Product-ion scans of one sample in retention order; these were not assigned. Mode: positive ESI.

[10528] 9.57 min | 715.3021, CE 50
M/Z & Rel. Int. \\
239.106 & 100 \\
131.118 & 12 \\
88.076 & 4 \\
239.137 & 3 \\
112.099 & 3 \\
152.037 & 3 \\
84.081 & 2 \\

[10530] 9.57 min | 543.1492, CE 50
M/Z & Rel. Int. \\
283.069 & 100 \\
305.015 & 48 \\
261.088 & 44 \\
287.085 & 33 \\
151.022 & 19 \\
57.956 & 16 \\

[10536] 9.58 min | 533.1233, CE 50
M/Z & Rel. Int. \\
295.025 & 100 \\
336.051 & 6 \\
533.125 & 6 \\
293.010 & 5 \\
264.978 & 3 \\
234.968 & 2 \\

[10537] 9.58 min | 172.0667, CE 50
M/Z & Rel. Int. \\
77.027 & 100 \\
60.056 & 51 \\
78.036 & 19 \\
107.066 & 19 \\
126.101 & 15 \\
154.044 & 9 \\
109.101 & 7 \\
172.066 & 7 \\
162.970 & 6 \\

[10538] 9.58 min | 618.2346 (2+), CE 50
M/Z & Rel. Int. \\
261.087 & 100 \\
660.061 & 25 \\
279.297 & 20 \\
262.477 & 20 \\

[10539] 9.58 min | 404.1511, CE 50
M/Z & Rel. Int. \\
239.105 & 100 \\
74.024 & 25 \\
131.118 & 15 \\
166.053 & 13 \\

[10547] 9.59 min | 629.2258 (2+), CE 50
M/Z & Rel. Int. \\
283.069 & 100 \\
261.088 & 70 \\
255.707 & 42 \\
191.905 & 38 \\
216.490 & 36 \\

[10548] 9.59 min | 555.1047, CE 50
M/Z & Rel. Int. \\
317.008 & 100 \\
136.378 & 16 \\
90.994 & 13 \\
314.879 & 13 \\
80.490 & 13 \\
74.822 & 12 \\

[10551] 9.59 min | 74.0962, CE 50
M/Z & Rel. Int. \\
74.096 & 100 \\
46.065 & 11 \\

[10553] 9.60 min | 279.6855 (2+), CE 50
M/Z & Rel. Int. \\
279.686 & 100 \\
206.152 & 39 \\
120.081 & 28 \\
84.081 & 25 \\
183.150 & 14 \\
306.217 & 10 \\
404.417 & 10 \\
70.065 & 9 \\
126.091 & 8 \\
138.092 & 8 \\

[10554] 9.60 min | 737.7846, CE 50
M/Z & Rel. Int. \\
261.088 & 100 \\
262.090 & 5 \\
157.133 & 4 \\

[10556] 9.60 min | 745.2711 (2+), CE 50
M/Z & Rel. Int. \\
261.088 & 100 \\
277.062 & 52 \\
1019.138 & 12 \\

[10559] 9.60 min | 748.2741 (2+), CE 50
M/Z & Rel. Int. \\
261.087 & 100 \\
283.071 & 88 \\
725.074 & 20 \\
901.534 & 18 \\
765.837 & 17 \\
171.646 & 17 \\

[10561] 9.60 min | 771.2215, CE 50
M/Z & Rel. Int. \\
295.025 & 100 \\
533.124 & 23 \\
336.052 & 5 \\
293.011 & 4 \\
264.979 & 4 \\

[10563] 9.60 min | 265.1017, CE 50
M/Z & Rel. Int. \\
247.092 & 100 \\
114.072 & 27 \\
102.902 & 6 \\
219.121 & 6 \\

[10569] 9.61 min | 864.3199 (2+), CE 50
M/Z & Rel. Int. \\
261.088 & 100 \\
277.062 & 57 \\
499.185 & 8 \\
157.132 & 7 \\
362.520 & 6 \\
522.407 & 5 \\

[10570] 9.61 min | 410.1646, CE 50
M/Z & Rel. Int. \\
239.106 & 100 \\
77.027 & 16 \\
131.118 & 13 \\
172.067 & 12 \\
335.178 & 10 \\
60.056 & 9 \\
209.940 & 9 \\
249.930 & 8 \\

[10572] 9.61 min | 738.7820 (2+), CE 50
M/Z & Rel. Int. \\
261.088 & 100 \\
262.091 & 35 \\
263.084 & 13 \\
157.133 & 4 \\

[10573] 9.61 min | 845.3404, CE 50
M/Z & Rel. Int. \\
239.105 & 100 \\
261.088 & 74 \\
108.818 & 11 \\

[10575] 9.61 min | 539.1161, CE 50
M/Z & Rel. Int. \\
301.019 & 100 \\
299.005 & 13 \\
128.095 & 12 \\
539.118 & 12 \\
270.973 & 7 \\
379.987 & 4 \\
97.076 & 4 \\

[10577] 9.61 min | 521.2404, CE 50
M/Z & Rel. Int. \\
283.069 & 100 \\
228.424 & 21 \\
174.472 & 12 \\
252.645 & 11 \\
61.629 & 9 \\

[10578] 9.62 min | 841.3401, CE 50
M/Z & Rel. Int. \\
155.419 & 100 \\
272.958 & 95 \\
187.621 & 89 \\
114.497 & 86 \\
256.822 & 85 \\
194.452 & 84 \\
207.683 & 82 \\

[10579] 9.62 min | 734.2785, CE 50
M/Z & Rel. Int. \\
239.106 & 100 \\
515.150 & 71 \\
277.053 & 71 \\
131.118 & 13 \\
295.064 & 11 \\
318.076 & 9 \\
152.038 & 7 \\
652.856 & 7 \\
173.055 & 6 \\

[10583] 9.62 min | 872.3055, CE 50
M/Z & Rel. Int. \\
277.060 & 100 \\
686.066 & 17 \\
265.126 & 16 \\
112.844 & 14 \\

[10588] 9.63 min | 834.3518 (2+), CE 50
M/Z & Rel. Int. \\
239.106 & 100 \\
1467.361 & 7 \\
228.441 & 7 \\
789.197 & 6 \\
1232.176 & 6 \\

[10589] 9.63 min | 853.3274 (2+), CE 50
M/Z & Rel. Int. \\
239.106 & 100 \\
277.060 & 64 \\
515.149 & 14 \\
725.740 & 7 \\
626.886 & 6 \\
552.420 & 6 \\
189.849 & 5 \\
177.497 & 5 \\

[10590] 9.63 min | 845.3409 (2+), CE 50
M/Z & Rel. Int. \\
239.106 & 100 \\
261.087 & 90 \\
262.090 & 13 \\
240.110 & 12 \\
832.646 & 12 \\
499.182 & 11 \\
617.534 & 11 \\
150.638 & 10 \\

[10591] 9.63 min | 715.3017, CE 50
M/Z & Rel. Int. \\
239.106 & 100 \\
240.109 & 45 \\
241.103 & 42 \\
131.119 & 14 \\
242.105 & 14 \\
101.060 & 7 \\

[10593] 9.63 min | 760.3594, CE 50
M/Z & Rel. Int. \\
239.106 & 100 \\
283.070 & 54 \\
354.860 & 20 \\
334.896 & 19 \\
284.074 & 19 \\
506.307 & 18 \\
104.053 & 17 \\
124.144 & 16 \\

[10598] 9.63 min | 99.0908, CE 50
M/Z & Rel. Int. \\
94.630 & 100 \\
56.625 & 95 \\
71.275 & 88 \\
57.002 & 87 \\
50.307 & 84 \\
41.278 & 76 \\

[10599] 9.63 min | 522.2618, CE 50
M/Z & Rel. Int. \\
331.403 & 100 \\
371.161 & 95 \\
497.963 & 89 \\
92.911 & 86 \\
118.860 & 82 \\

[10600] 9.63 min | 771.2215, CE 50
M/Z & Rel. Int. \\
297.022 & 100 \\
296.025 & 90 \\
298.022 & 85 \\
536.120 & 51 \\
535.125 & 17 \\
176.795 & 12 \\

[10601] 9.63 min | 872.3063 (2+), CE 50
M/Z & Rel. Int. \\
277.062 & 100 \\
349.621 & 17 \\
527.632 & 15 \\
248.818 & 14 \\
661.859 & 14 \\
661.720 & 14 \\
251.397 & 13 \\

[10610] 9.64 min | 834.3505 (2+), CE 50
M/Z & Rel. Int. \\
239.106 & 100 \\
240.108 & 14 \\
241.101 & 10 \\
468.464 & 7 \\
167.514 & 7 \\
359.212 & 7 \\

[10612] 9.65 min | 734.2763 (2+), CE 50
M/Z & Rel. Int. \\
239.106 & 100 \\
515.151 & 65 \\
277.053 & 54 \\
516.152 & 15 \\
295.063 & 13 \\
228.417 & 8 \\
318.081 & 8 \\
848.778 & 8 \\
197.557 & 7 \\
204.541 & 7 \\
240.110 & 7 \\
568.513 & 6 \\
167.510 & 6 \\

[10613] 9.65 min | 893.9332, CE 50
M/Z & Rel. Int. \\
153.519 & 100 \\
129.214 & 98 \\
191.415 & 97 \\

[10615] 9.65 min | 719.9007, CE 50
M/Z & Rel. Int. \\
241.102 & 100 \\
279.346 & 81 \\
76.469 & 79 \\
156.007 & 77 \\
90.279 & 77 \\
241.550 & 72 \\
228.415 & 69 \\
113.819 & 68 \\

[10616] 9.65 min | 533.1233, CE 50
M/Z & Rel. Int. \\
298.022 & 100 \\
296.024 & 57 \\
297.021 & 43 \\
339.048 & 7 \\
249.122 & 6 \\
68.894 & 6 \\
92.121 & 6 \\

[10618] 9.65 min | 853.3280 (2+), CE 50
M/Z & Rel. Int. \\
239.106 & 100 \\
277.061 & 48 \\
240.109 & 13 \\
616.175 & 12 \\
557.163 & 11 \\
818.697 & 10 \\
279.057 & 8 \\
531.140 & 8 \\
223.886 & 7 \\
158.569 & 7 \\
175.075 & 7 \\

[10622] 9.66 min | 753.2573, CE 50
M/Z & Rel. Int. \\
277.061 & 100 \\
515.149 & 6 \\
277.102 & 2 \\

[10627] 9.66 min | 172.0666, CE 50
M/Z & Rel. Int. \\
77.027 & 100 \\
60.057 & 42 \\
126.103 & 13 \\
110.018 & 13 \\

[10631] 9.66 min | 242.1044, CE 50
M/Z & Rel. Int. \\
131.118 & 100 \\
88.076 & 87 \\
70.065 & 59 \\
112.100 & 39 \\
156.036 & 37 \\
133.123 & 35 \\
80.015 & 35 \\
61.034 & 31 \\

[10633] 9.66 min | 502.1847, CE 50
M/Z & Rel. Int. \\
246.096 & 100 \\
262.091 & 59 \\
263.086 & 52 \\
239.106 & 37 \\
261.088 & 34 \\
264.087 & 19 \\
257.735 & 16 \\
95.034 & 15 \\
200.132 & 15 \\

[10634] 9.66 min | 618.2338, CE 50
M/Z & Rel. Int. \\
197.278 & 100 \\
190.455 & 98 \\
65.361 & 97 \\
248.571 & 83 \\
146.742 & 82 \\

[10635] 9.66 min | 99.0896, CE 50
M/Z & Rel. Int. \\
99.092 & 100 \\
94.922 & 66 \\
48.924 & 63 \\

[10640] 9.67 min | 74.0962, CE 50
M/Z & Rel. Int. \\
74.096 & 100 \\
46.065 & 11 \\

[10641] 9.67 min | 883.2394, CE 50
M/Z & Rel. Int. \\
333.547 & 100 \\
121.336 & 96 \\
283.060 & 80 \\
139.272 & 79 \\

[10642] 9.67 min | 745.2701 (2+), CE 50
M/Z & Rel. Int. \\
277.061 & 100 \\
261.088 & 99 \\
198.626 & 49 \\
561.206 & 48 \\
904.432 & 42 \\
181.937 & 40 \\
310.985 & 38 \\

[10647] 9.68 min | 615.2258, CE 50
M/Z & Rel. Int. \\
239.106 & 100 \\
277.052 & 73 \\
515.156 & 62 \\

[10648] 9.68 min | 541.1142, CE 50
M/Z & Rel. Int. \\
303.016 & 100 \\
541.117 & 15 \\
128.093 & 11 \\
349.976 & 9 \\
270.199 & 9 \\
153.155 & 9 \\
272.970 & 9 \\
269.256 & 8 \\

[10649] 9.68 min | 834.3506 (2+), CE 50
M/Z & Rel. Int. \\
239.105 & 100 \\
240.108 & 25 \\
228.428 & 16 \\
1271.007 & 13 \\
192.369 & 13 \\
1195.434 & 12 \\
167.015 & 11 \\

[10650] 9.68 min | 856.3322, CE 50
M/Z & Rel. Int. \\
261.088 & 100 \\
239.106 & 67 \\
840.465 & 33 \\
121.957 & 29 \\

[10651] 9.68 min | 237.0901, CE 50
M/Z & Rel. Int. \\
128.094 & 100 \\
97.076 & 81 \\
237.091 & 32 \\
192.055 & 23 \\
78.961 & 23 \\
179.813 & 17 \\
164.121 & 17 \\

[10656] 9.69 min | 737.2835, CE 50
M/Z & Rel. Int. \\
261.088 & 100 \\
157.133 & 4 \\

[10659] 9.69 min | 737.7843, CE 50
M/Z & Rel. Int. \\
261.088 & 100 \\
262.090 & 5 \\
157.133 & 5 \\

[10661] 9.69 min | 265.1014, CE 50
M/Z & Rel. Int. \\
247.092 & 100 \\
114.072 & 15 \\
50.008 & 4 \\
88.952 & 4 \\

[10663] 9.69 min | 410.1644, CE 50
M/Z & Rel. Int. \\
239.106 & 100 \\
228.424 & 24 \\
94.858 & 14 \\

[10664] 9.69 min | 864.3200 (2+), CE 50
M/Z & Rel. Int. \\
261.088 & 100 \\
277.062 & 50 \\
1471.533 & 15 \\
1544.499 & 13 \\
199.960 & 13 \\
235.077 & 13 \\
1526.371 & 12 \\
228.794 & 12 \\

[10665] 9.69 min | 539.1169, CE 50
M/Z & Rel. Int. \\
301.019 & 100 \\
539.121 & 13 \\
270.972 & 12 \\
128.094 & 10 \\
299.004 & 10 \\
97.077 & 8 \\

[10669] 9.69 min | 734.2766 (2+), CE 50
M/Z & Rel. Int. \\
239.106 & 100 \\
277.053 & 70 \\
515.149 & 67 \\
295.064 & 15 \\
516.149 & 14 \\
240.108 & 11 \\
241.104 & 9 \\
318.082 & 9 \\
278.057 & 7 \\
716.718 & 7 \\
798.843 & 7 \\
435.253 & 7 \\

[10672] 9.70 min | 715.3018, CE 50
M/Z & Rel. Int. \\
239.106 & 100 \\
131.118 & 11 \\
88.076 & 5 \\
152.037 & 3 \\

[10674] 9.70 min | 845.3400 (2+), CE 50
M/Z & Rel. Int. \\
239.106 & 100 \\
261.088 & 70 \\
499.184 & 17 \\
262.091 & 14 \\
240.108 & 13 \\
1650.472 & 13 \\
263.088 & 12 \\
194.194 & 12 \\
1381.077 & 12 \\
427.126 & 11 \\

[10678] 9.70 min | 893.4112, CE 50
M/Z & Rel. Int. \\
228.423 & 100 \\
106.864 & 65 \\
286.444 & 62 \\
302.830 & 50 \\
822.075 & 50 \\

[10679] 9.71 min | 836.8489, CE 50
M/Z & Rel. Int. \\
239.106 & 100 \\
241.102 & 26 \\
668.954 & 21 \\
703.293 & 19 \\

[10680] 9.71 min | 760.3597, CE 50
M/Z & Rel. Int. \\
239.105 & 100 \\
590.755 & 23 \\
89.406 & 20 \\
114.770 & 20 \\
259.889 & 19 \\
139.336 & 18 \\

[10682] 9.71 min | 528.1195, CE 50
M/Z & Rel. Int. \\
260.011 & 100 \\
291.028 & 58 \\
157.134 & 43 \\
249.992 & 33 \\
287.930 & 24 \\
357.729 & 23 \\

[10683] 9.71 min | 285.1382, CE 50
M/Z & Rel. Int. \\
240.109 & 100 \\
241.104 & 84 \\
100.849 & 23 \\
239.107 & 19 \\

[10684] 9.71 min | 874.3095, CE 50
M/Z & Rel. Int. \\
201.828 & 100 \\
625.216 & 94 \\
111.672 & 88 \\
163.042 & 84 \\
105.763 & 83 \\

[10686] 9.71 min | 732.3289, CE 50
M/Z & Rel. Int. \\
228.430 & 100 \\
315.111 & 92 \\
136.612 & 90 \\
294.768 & 90 \\
237.946 & 88 \\
272.382 & 83 \\
260.412 & 83 \\
232.301 & 80 \\
164.575 & 78 \\

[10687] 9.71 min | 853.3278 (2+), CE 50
M/Z & Rel. Int. \\
239.105 & 100 \\
277.061 & 41 \\
558.171 & 20 \\
279.058 & 19 \\
240.108 & 19 \\
159.429 & 17 \\
348.351 & 15 \\
164.241 & 15 \\
313.009 & 15 \\
365.879 & 14 \\
402.692 & 13 \\
384.704 & 12 \\

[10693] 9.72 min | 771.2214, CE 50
M/Z & Rel. Int. \\
295.025 & 100 \\
533.124 & 21 \\
293.010 & 6 \\
336.053 & 5 \\
264.980 & 3 \\

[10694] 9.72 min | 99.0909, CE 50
M/Z & Rel. Int. \\
53.722 & 100 \\
42.928 & 98 \\
40.074 & 87 \\
42.386 & 84 \\
52.847 & 82 \\
50.777 & 81 \\
90.595 & 78 \\
50.443 & 74 \\

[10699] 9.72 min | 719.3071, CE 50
M/Z & Rel. Int. \\
241.102 & 100 \\
239.105 & 87 \\
240.109 & 31 \\
131.118 & 20 \\
87.025 & 17 \\
112.880 & 17 \\
164.987 & 15 \\
166.073 & 15 \\
132.830 & 15 \\
116.938 & 15 \\

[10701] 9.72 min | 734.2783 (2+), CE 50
M/Z & Rel. Int. \\
239.106 & 100 \\
277.053 & 58 \\
515.149 & 51 \\
516.160 & 22 \\
240.108 & 10 \\
241.105 & 9 \\
158.796 & 9 \\
595.083 & 9 \\
616.359 & 8 \\
211.416 & 8 \\

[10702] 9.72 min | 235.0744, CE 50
M/Z & Rel. Int. \\
126.079 & 100 \\
235.076 & 48 \\
82.560 & 27 \\
178.496 & 22 \\
51.147 & 22 \\

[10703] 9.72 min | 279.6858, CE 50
M/Z & Rel. Int. \\
50.519 & 100 \\
155.374 & 99 \\
240.849 & 97 \\
231.340 & 82 \\

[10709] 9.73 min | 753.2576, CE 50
M/Z & Rel. Int. \\
277.061 & 100 \\
515.152 & 6 \\
295.064 & 2 \\

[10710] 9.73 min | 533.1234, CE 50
M/Z & Rel. Int. \\
295.025 & 100 \\
336.052 & 5 \\
293.010 & 5 \\
533.127 & 4 \\
264.979 & 4 \\
234.969 & 2 \\
262.999 & 2 \\

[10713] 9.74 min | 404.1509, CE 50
M/Z & Rel. Int. \\
239.105 & 100 \\
131.119 & 22 \\
95.730 & 15 \\
126.559 & 13 \\

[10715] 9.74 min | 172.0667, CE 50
M/Z & Rel. Int. \\
77.027 & 100 \\
60.057 & 35 \\
87.310 & 32 \\
44.900 & 31 \\
62.315 & 28 \\

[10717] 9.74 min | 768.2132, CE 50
M/Z & Rel. Int. \\
262.008 & 100 \\
293.026 & 98 \\
292.024 & 71 \\
530.120 & 66 \\
157.134 & 52 \\
448.142 & 39 \\
500.103 & 28 \\
499.095 & 24 \\
766.547 & 24 \\
237.267 & 22 \\
198.827 & 22 \\
521.304 & 20 \\
125.915 & 20 \\
110.118 & 19 \\

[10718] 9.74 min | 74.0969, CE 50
M/Z & Rel. Int. \\
74.096 & 100 \\
46.065 & 12 \\
56.050 & 1 \\
57.034 & 1 \\

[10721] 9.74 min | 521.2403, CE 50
M/Z & Rel. Int. \\
283.071 & 100 \\
210.608 & 42 \\
101.643 & 35 \\
220.841 & 32 \\
94.577 & 32 \\
199.681 & 31 \\
213.258 & 29 \\

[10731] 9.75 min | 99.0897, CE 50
M/Z & Rel. Int. \\
81.721 & 100 \\
77.651 & 90 \\
40.940 & 90 \\
84.108 & 88 \\
59.510 & 83 \\
59.885 & 79 \\

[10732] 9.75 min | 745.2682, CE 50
M/Z & Rel. Int. \\
261.087 & 100 \\
346.343 & 30 \\
210.565 & 29 \\
559.785 & 26 \\
482.639 & 24 \\
128.297 & 24 \\

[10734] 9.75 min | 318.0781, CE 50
M/Z & Rel. Int. \\
277.054 & 100 \\
103.519 & 93 \\
81.419 & 91 \\
51.802 & 91 \\
312.543 & 88 \\
107.362 & 87 \\
59.446 & 87 \\
157.235 & 83 \\
94.708 & 82 \\

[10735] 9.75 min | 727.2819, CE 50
M/Z & Rel. Int. \\
261.075 & 100 \\
239.106 & 98 \\
492.549 & 47 \\
242.893 & 40 \\

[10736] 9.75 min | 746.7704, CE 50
M/Z & Rel. Int. \\
261.087 & 100 \\
228.416 & 76 \\
176.576 & 65 \\
173.635 & 54 \\
98.046 & 54 \\

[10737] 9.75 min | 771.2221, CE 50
M/Z & Rel. Int. \\
297.020 & 100 \\
296.024 & 85 \\
298.022 & 76 \\
536.122 & 30 \\
535.123 & 18 \\
295.027 & 15 \\
339.051 & 11 \\
113.973 & 11 \\
748.632 & 11 \\

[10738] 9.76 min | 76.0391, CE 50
M/Z & Rel. Int. \\
74.171 & 100 \\

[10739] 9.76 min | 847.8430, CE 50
M/Z & Rel. Int. \\
239.105 & 100 \\
208.219 & 87 \\
152.091 & 85 \\
773.028 & 84 \\

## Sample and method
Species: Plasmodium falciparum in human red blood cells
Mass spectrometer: Thermo Orbitrap Exploris 240
This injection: material: red blood cells; strain: PfD7-GFP; treatment: vehicle (DMSO); health: infected; time: 8 h; chromatography: HILIC; Atlantis Premier BEH Z-HILIC (100 x 2.1mm, 1.7um)
Study: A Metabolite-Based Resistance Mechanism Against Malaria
